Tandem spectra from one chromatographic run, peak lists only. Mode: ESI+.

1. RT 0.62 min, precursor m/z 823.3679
(409.162, 27)
(437.193, 100)
(823.365, 32)

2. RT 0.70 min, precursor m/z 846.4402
(119.087, 8)
(135.081, 2)
(281.139, 5)
(295.114, 1)
(397.200, 2)
(415.211, 100)
(432.238, 47)
(846.440, 29)

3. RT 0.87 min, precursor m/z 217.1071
(54.988, 1)
(59.062, 3)
(74.934, 3)
(83.053, 2)
(97.992, 2)
(98.976, 37)
(100.074, 1)
(100.114, 3)
(111.044, 4)
(113.988, 1)
(114.919, 3)
(115.959, 6)
(118.087, 1)
(121.101, 1)
(133.102, 2)
(155.072, 9)
(157.020, 6)
(157.972, 4)
(157.983, 2)
(158.012, 36)
(173.083, 4)
(175.108, 2)
(175.985, 3)
(176.042, 4)
(199.153, 5)
(200.097, 6)
(200.140, 3)
(217.105, 100)

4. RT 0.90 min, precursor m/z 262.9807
(81.072, 2)
(82.999, 10)
(98.975, 4)
(99.978, 1)
(101.006, 2)
(101.011, 7)
(104.994, 29)
(143.018, 5)
(143.032, 2)
(143.058, 15)
(147.122, 4)
(151.073, 3)
(161.067, 2)
(179.056, 5)
(180.974, 16)
(203.038, 2)
(203.052, 4)
(203.067, 1)
(203.079, 4)
(203.112, 2)
(220.967, 2)
(244.980, 1)
(262.982, 100)

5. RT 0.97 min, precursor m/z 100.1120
(53.042, 3)
(53.053, 1)
(55.058, 100)
(58.069, 2)
(59.063, 2)
(83.087, 82)
(100.114, 99)

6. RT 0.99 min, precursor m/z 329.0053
(80.974, 3)
(88.112, 4)
(88.120, 1)
(98.985, 100)
(102.128, 2)
(127.089, 1)
(133.098, 3)
(174.991, 43)
(176.991, 31)
(183.073, 2)
(198.127, 2)
(208.973, 2)
(209.888, 2)
(222.936, 2)
(246.995, 3)
(250.999, 20)
(252.998, 30)
(270.142, 2)
(270.150, 5)
(292.835, 1)
(292.884, 2)
(312.212, 2)
(329.005, 81)

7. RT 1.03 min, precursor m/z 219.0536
(54.989, 7)
(98.976, 100)
(99.981, 6)
(113.060, 1)
(117.068, 2)
(119.085, 4)
(133.100, 2)
(136.922, 2)
(136.936, 1)
(140.000, 2)
(142.072, 1)
(145.099, 2)
(156.094, 4)
(158.011, 1)
(158.995, 48)
(159.031, 21)
(160.005, 2)
(161.130, 1)
(175.144, 1)
(177.994, 2)
(188.120, 3)
(201.056, 2)
(202.074, 1)
(203.135, 1)
(203.146, 11)
(219.052, 4)

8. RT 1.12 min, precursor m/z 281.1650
(57.073, 7)
(84.084, 4)
(98.976, 3)
(104.990, 3)
(121.026, 7)
(122.031, 3)
(123.037, 4)
(126.111, 4)
(127.086, 4)
(149.023, 52)
(150.027, 96)
(151.028, 100)
(158.994, 4)
(160.999, 4)
(179.978, 3)
(197.102, 5)
(198.097, 7)
(205.086, 6)
(206.094, 5)
(207.089, 17)
(219.019, 5)
(225.109, 8)
(239.148, 3)
(239.183, 5)
(240.015, 3)
(263.198, 12)
(264.219, 3)
(281.169, 40)

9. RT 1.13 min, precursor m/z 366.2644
(88.077, 7)
(88.113, 100)
(201.041, 1)
(223.104, 1)
(279.095, 11)
(280.979, 1)
(331.257, 2)
(349.283, 1)
(349.301, 1)
(366.265, 27)

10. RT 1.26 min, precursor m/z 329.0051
(59.064, 3)
(80.974, 1)
(88.115, 1)
(98.985, 82)
(100.987, 2)
(123.043, 1)
(167.073, 2)
(174.993, 43)
(176.989, 17)
(181.084, 1)
(183.067, 1)
(222.878, 2)
(243.920, 1)
(247.009, 1)
(250.998, 27)
(252.998, 40)
(255.124, 6)
(269.174, 2)
(269.188, 2)
(287.912, 3)
(310.893, 1)
(311.204, 7)
(311.224, 3)
(312.158, 6)
(312.328, 3)
(329.003, 100)

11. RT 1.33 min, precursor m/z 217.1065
(54.991, 7)
(55.057, 6)
(58.072, 2)
(59.063, 2)
(74.936, 4)
(83.049, 2)
(98.975, 49)
(100.079, 2)
(111.038, 4)
(115.958, 8)
(117.071, 2)
(118.082, 3)
(133.976, 2)
(139.081, 3)
(140.000, 2)
(155.069, 4)
(156.980, 4)
(157.022, 14)
(157.973, 4)
(158.011, 30)
(173.074, 4)
(175.983, 7)
(199.037, 3)
(199.084, 5)
(199.136, 3)
(199.177, 2)
(200.130, 8)
(217.104, 100)

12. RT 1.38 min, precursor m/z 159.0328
(54.988, 18)
(55.056, 1)
(56.966, 1)
(59.063, 1)
(71.954, 7)
(75.055, 2)
(81.068, 1)
(97.064, 3)
(98.976, 100)
(99.024, 1)
(99.977, 4)
(100.036, 1)
(100.112, 3)
(114.051, 1)
(117.065, 3)
(117.103, 3)
(123.080, 2)
(131.088, 1)
(141.062, 4)
(141.092, 2)
(142.045, 1)
(142.083, 1)
(159.030, 6)

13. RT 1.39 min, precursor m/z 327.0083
(77.039, 3)
(98.985, 93)
(100.114, 10)
(128.955, 5)
(146.919, 2)
(152.065, 16)
(153.069, 14)
(168.061, 10)
(174.991, 60)
(181.013, 2)
(209.177, 2)
(215.024, 35)
(220.888, 6)
(225.117, 5)
(228.089, 11)
(229.096, 2)
(233.036, 10)
(244.912, 12)
(251.001, 52)
(251.052, 14)
(264.894, 4)
(309.210, 4)
(310.027, 2)
(310.135, 5)
(310.165, 8)
(310.203, 5)
(310.223, 2)
(327.010, 100)

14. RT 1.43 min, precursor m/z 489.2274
(88.115, 1)
(105.070, 28)
(119.050, 3)
(229.093, 1)
(247.097, 1)
(249.110, 4)
(276.938, 1)
(293.106, 5)
(297.966, 2)
(310.876, 2)
(322.951, 1)
(325.862, 1)
(360.226, 1)
(366.858, 6)
(369.163, 3)
(406.250, 1)
(406.291, 3)
(426.977, 3)
(428.713, 1)
(429.046, 2)
(429.238, 1)
(429.257, 1)
(436.211, 2)
(472.353, 6)
(489.231, 100)

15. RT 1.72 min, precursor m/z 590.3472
(88.076, 1)
(88.113, 24)
(105.070, 1)
(119.083, 1)
(291.227, 1)
(383.176, 1)
(383.209, 1)
(445.200, 2)
(468.888, 1)
(484.805, 2)
(486.198, 2)
(492.793, 2)
(493.413, 1)
(503.254, 2)
(510.429, 7)
(529.376, 1)
(530.156, 1)
(530.170, 1)
(530.194, 2)
(546.394, 1)
(573.372, 1)
(590.348, 100)

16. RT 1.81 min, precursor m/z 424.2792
(57.073, 2)
(71.088, 2)
(89.061, 10)
(95.087, 2)
(97.105, 2)
(98.987, 3)
(109.102, 2)
(133.087, 19)
(149.022, 3)
(151.097, 3)
(155.010, 37)
(165.160, 1)
(177.113, 7)
(180.167, 2)
(195.124, 3)
(208.169, 3)
(235.243, 2)
(239.148, 86)
(253.253, 8)
(323.215, 2)
(325.287, 9)
(339.000, 2)
(363.995, 1)
(389.282, 2)
(389.337, 2)
(407.257, 100)
(407.338, 39)
(424.284, 51)

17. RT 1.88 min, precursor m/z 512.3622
(86.097, 1)
(89.061, 1)
(124.999, 1)
(133.085, 2)
(177.112, 1)
(184.073, 31)
(185.076, 15)
(186.077, 10)
(327.201, 12)
(494.351, 3)
(495.389, 2)
(512.360, 100)

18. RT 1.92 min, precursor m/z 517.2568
(105.070, 1)
(119.051, 1)
(119.086, 28)
(133.064, 3)
(263.146, 1)
(397.158, 3)
(456.940, 4)
(458.293, 7)
(517.261, 100)

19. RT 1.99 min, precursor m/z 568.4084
(104.108, 2)
(184.074, 13)
(492.346, 8)
(510.356, 100)
(568.410, 15)

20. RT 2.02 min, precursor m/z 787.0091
(104.108, 2)
(473.264, 23)
(474.269, 2)
(532.337, 100)
(533.341, 9)
(787.013, 21)

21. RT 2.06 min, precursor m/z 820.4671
(104.107, 5)
(473.265, 21)
(474.254, 1)
(474.276, 1)
(492.343, 3)
(510.337, 1)
(510.360, 3)
(511.356, 1)
(532.337, 95)
(533.342, 10)
(534.343, 5)
(696.289, 1)
(700.182, 2)
(702.359, 2)
(760.226, 1)
(820.470, 100)

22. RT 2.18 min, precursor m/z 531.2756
(119.086, 35)
(133.065, 4)
(235.148, 1)
(263.128, 2)
(307.124, 3)
(363.161, 8)
(397.189, 1)
(411.181, 3)
(531.275, 100)

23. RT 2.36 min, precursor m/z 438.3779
(88.110, 1)
(89.061, 11)
(133.086, 16)
(151.098, 1)
(195.123, 2)
(227.210, 1)
(235.119, 8)
(239.149, 74)
(253.129, 9)
(317.885, 2)
(345.146, 2)
(355.199, 2)
(385.311, 5)
(397.284, 4)
(403.231, 1)
(403.322, 2)
(403.353, 2)
(421.314, 2)
(421.354, 47)
(421.400, 2)
(438.380, 100)

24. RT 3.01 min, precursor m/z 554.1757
(73.049, 2)
(207.031, 9)
(223.063, 24)
(266.999, 17)
(281.051, 18)
(297.083, 5)
(341.021, 3)
(355.070, 60)
(371.101, 100)
(429.090, 2)
(445.119, 3)
(503.104, 1)
(519.138, 5)
(537.148, 9)
(537.431, 2)
(554.175, 26)

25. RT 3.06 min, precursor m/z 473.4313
(88.077, 8)
(88.113, 82)
(413.266, 3)
(473.430, 100)

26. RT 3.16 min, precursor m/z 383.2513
(57.074, 2)
(59.063, 4)
(81.072, 7)
(123.115, 4)
(133.095, 4)
(145.100, 3)
(157.104, 3)
(208.167, 4)
(211.146, 4)
(225.167, 6)
(247.247, 4)
(309.211, 83)
(322.990, 7)
(323.230, 17)
(325.284, 15)
(339.002, 6)
(365.310, 4)
(365.325, 4)
(383.252, 100)

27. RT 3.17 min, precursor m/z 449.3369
(59.063, 9)
(104.992, 7)
(315.228, 6)
(367.281, 100)
(389.263, 23)
(449.335, 14)

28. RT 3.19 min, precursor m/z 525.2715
(180.969, 1)
(181.052, 3)
(213.003, 4)
(367.281, 5)
(391.214, 15)
(405.230, 2)
(451.221, 2)
(465.248, 100)
(484.227, 1)
(525.270, 42)

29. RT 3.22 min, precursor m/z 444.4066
(59.065, 8)
(83.082, 3)
(100.113, 57)
(185.111, 2)
(185.121, 1)
(191.024, 3)
(263.165, 1)
(309.209, 34)
(310.214, 100)
(311.294, 2)
(315.180, 6)
(336.232, 3)
(354.232, 3)
(366.253, 2)
(383.241, 6)
(384.248, 24)
(409.264, 2)
(427.302, 15)
(427.376, 5)

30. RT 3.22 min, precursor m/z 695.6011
(350.305, 1)
(351.307, 100)
(580.534, 12)
(695.598, 38)

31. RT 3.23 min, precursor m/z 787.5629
(309.212, 15)
(383.244, 6)
(401.253, 7)
(443.263, 100)
(443.325, 1)
(475.288, 1)
(635.479, 1)
(635.508, 3)
(653.501, 5)
(727.537, 27)
(787.555, 95)

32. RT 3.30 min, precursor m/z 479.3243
(59.063, 27)
(88.079, 4)
(88.114, 100)
(89.076, 3)
(89.115, 21)
(149.024, 1)
(207.041, 2)
(479.323, 86)

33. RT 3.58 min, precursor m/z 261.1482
(83.000, 4)
(88.112, 7)
(98.976, 100)
(99.979, 28)
(103.095, 3)
(123.114, 4)
(140.002, 23)
(141.007, 20)
(141.037, 4)
(142.032, 3)
(142.085, 4)
(158.998, 40)
(159.032, 19)
(160.000, 30)
(160.038, 12)
(200.024, 10)
(200.054, 8)
(200.939, 7)
(200.963, 4)
(201.027, 17)
(201.064, 14)
(202.114, 4)
(219.054, 5)
(220.060, 11)
(220.086, 4)
(226.131, 5)
(226.183, 11)
(244.118, 6)

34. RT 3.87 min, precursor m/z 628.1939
(73.049, 2)
(147.065, 1)
(149.044, 1)
(207.032, 6)
(223.064, 23)
(241.074, 3)
(267.000, 17)
(281.051, 18)
(297.082, 8)
(341.018, 16)
(355.070, 87)
(371.102, 100)
(389.111, 2)
(429.089, 15)
(445.121, 26)
(577.124, 1)
(593.159, 8)
(611.169, 5)
(628.196, 70)

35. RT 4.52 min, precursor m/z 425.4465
(88.077, 18)
(88.114, 100)
(133.084, 1)
(239.149, 5)
(240.152, 4)
(336.860, 1)
(408.346, 2)
(425.447, 26)

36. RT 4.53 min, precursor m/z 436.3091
(57.077, 1)
(71.088, 3)
(85.102, 1)
(88.113, 1)
(98.975, 1)
(127.151, 2)
(149.023, 15)
(167.034, 3)
(261.146, 1)
(271.978, 1)
(275.168, 3)
(279.158, 4)
(293.173, 1)
(309.235, 1)
(353.219, 1)
(372.254, 1)
(373.893, 1)
(374.270, 4)
(376.290, 49)
(391.282, 12)
(401.302, 1)
(419.319, 21)
(419.360, 1)
(436.312, 100)

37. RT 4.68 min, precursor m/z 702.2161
(73.048, 1)
(147.065, 1)
(149.045, 1)
(207.032, 4)
(221.084, 1)
(223.064, 12)
(266.999, 10)
(281.051, 15)
(297.083, 8)
(315.095, 3)
(324.989, 1)
(341.018, 24)
(355.070, 51)
(371.101, 51)
(389.111, 1)
(415.040, 1)
(429.090, 36)
(445.120, 36)
(463.132, 2)
(503.110, 2)
(517.289, 1)
(519.140, 3)
(651.144, 2)
(667.178, 11)
(685.185, 2)
(702.214, 100)

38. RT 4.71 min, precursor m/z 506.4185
(88.076, 5)
(88.114, 87)
(102.128, 1)
(116.109, 2)
(116.148, 5)
(200.930, 1)
(256.998, 1)
(312.793, 1)
(377.181, 2)
(377.196, 5)
(382.846, 2)
(388.827, 2)
(391.270, 1)
(401.946, 1)
(423.268, 2)
(433.237, 1)
(453.216, 1)
(465.270, 1)
(471.212, 4)
(489.308, 7)
(489.329, 2)
(506.421, 100)

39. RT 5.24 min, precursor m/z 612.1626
(207.031, 13)
(223.063, 28)
(265.017, 3)
(266.998, 6)
(281.052, 100)
(297.082, 60)
(299.061, 9)
(355.070, 85)
(356.065, 1)
(371.101, 6)
(373.082, 7)
(400.994, 1)
(457.013, 3)
(487.057, 5)
(505.082, 1)
(577.133, 1)
(595.139, 25)
(612.166, 89)

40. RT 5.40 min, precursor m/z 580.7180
(88.083, 1)
(88.114, 77)
(89.116, 5)
(412.790, 5)
(414.826, 5)
(460.789, 2)
(500.805, 2)
(520.810, 4)
(544.795, 2)
(563.563, 37)
(580.724, 100)

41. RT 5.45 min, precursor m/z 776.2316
(147.066, 1)
(149.045, 1)
(207.033, 1)
(221.084, 1)
(223.064, 5)
(266.999, 5)
(281.051, 15)
(297.082, 5)
(315.093, 1)
(326.969, 1)
(341.018, 13)
(355.070, 35)
(371.102, 36)
(389.113, 2)
(415.038, 2)
(429.089, 18)
(445.120, 21)
(503.108, 13)
(519.140, 5)
(725.163, 1)
(741.195, 14)
(776.234, 100)

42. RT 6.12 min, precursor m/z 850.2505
(147.065, 1)
(207.032, 1)
(221.085, 1)
(223.063, 3)
(266.999, 4)
(281.051, 9)
(297.083, 3)
(341.018, 10)
(355.070, 39)
(371.101, 31)
(389.111, 1)
(415.037, 2)
(429.089, 15)
(445.121, 18)
(463.130, 1)
(503.108, 5)
(519.137, 3)
(577.126, 2)
(593.156, 1)
(799.184, 1)
(815.210, 16)
(850.251, 100)

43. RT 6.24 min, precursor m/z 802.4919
(223.972, 2)
(445.201, 19)
(463.213, 1)
(532.236, 28)
(579.534, 4)
(668.161, 1)
(715.458, 60)
(742.583, 1)
(772.513, 1)
(802.492, 100)

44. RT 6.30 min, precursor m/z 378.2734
(73.066, 3)
(100.123, 2)
(104.107, 4)
(162.947, 25)
(201.051, 1)
(256.968, 4)
(264.276, 5)
(279.095, 12)
(284.974, 4)
(309.235, 6)
(318.028, 6)
(361.204, 5)
(369.271, 35)
(378.271, 100)

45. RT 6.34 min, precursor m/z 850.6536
(327.296, 1)
(341.011, 2)
(355.060, 2)
(430.084, 1)
(579.531, 11)
(581.543, 1)
(680.525, 3)
(719.598, 1)
(734.461, 2)
(734.486, 5)
(736.566, 5)
(737.082, 2)
(739.584, 6)
(789.495, 2)
(790.502, 100)
(791.500, 1)
(791.520, 1)
(850.661, 60)

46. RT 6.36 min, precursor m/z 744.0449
(184.076, 1)
(264.267, 1)
(294.279, 1)
(360.992, 2)
(376.751, 1)
(438.753, 1)
(468.296, 1)
(477.296, 5)
(477.791, 1)
(516.515, 5)
(517.524, 1)
(532.272, 1)
(534.525, 8)
(535.525, 1)
(684.522, 1)
(685.538, 1)
(705.521, 1)
(711.433, 1)
(711.461, 1)
(714.516, 4)
(715.006, 1)
(715.029, 1)
(735.052, 1)
(735.544, 1)
(744.053, 100)

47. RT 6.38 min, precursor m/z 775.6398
(184.073, 20)
(717.592, 100)
(775.645, 16)

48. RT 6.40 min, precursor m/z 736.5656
(264.270, 1)
(294.280, 1)
(469.806, 2)
(516.514, 6)
(517.515, 1)
(534.527, 7)
(535.528, 1)
(579.531, 1)
(670.444, 1)
(696.467, 2)
(707.027, 6)
(707.535, 2)
(711.511, 1)
(734.209, 1)
(736.565, 100)

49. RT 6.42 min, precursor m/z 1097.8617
(556.510, 6)
(680.496, 15)
(681.493, 1)
(717.564, 1)
(739.573, 100)
(740.575, 12)
(741.599, 2)
(1077.040, 1)
(1097.865, 58)

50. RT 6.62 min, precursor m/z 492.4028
(60.086, 4)
(88.118, 2)
(100.114, 4)
(101.111, 6)
(102.128, 100)
(149.030, 2)
(149.038, 2)
(251.045, 5)
(307.107, 5)
(307.120, 7)
(363.172, 31)
(391.290, 6)
(397.070, 2)
(419.236, 13)
(432.236, 1)
(473.794, 2)
(475.300, 33)
(492.405, 68)

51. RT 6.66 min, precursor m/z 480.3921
(88.079, 1)
(88.113, 80)
(89.082, 4)
(89.114, 17)
(89.121, 2)
(90.127, 2)
(127.071, 1)
(167.055, 2)
(177.094, 3)
(210.154, 2)
(223.058, 8)
(239.196, 4)
(297.083, 2)
(372.977, 6)
(379.248, 1)
(399.359, 3)
(403.359, 1)
(417.380, 1)
(427.348, 7)
(427.357, 3)
(439.326, 4)
(445.381, 4)
(463.416, 11)
(480.395, 100)

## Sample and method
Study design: Postmortem serum from infants who died of Sudden Infant Death Syndrome was compared with control infants by lipidomics. Pooled plasma, experiment pool and lipid standard runs serve as quality and reference samples.
Method: positive mode
Material: lipid standards
Run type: standard
Data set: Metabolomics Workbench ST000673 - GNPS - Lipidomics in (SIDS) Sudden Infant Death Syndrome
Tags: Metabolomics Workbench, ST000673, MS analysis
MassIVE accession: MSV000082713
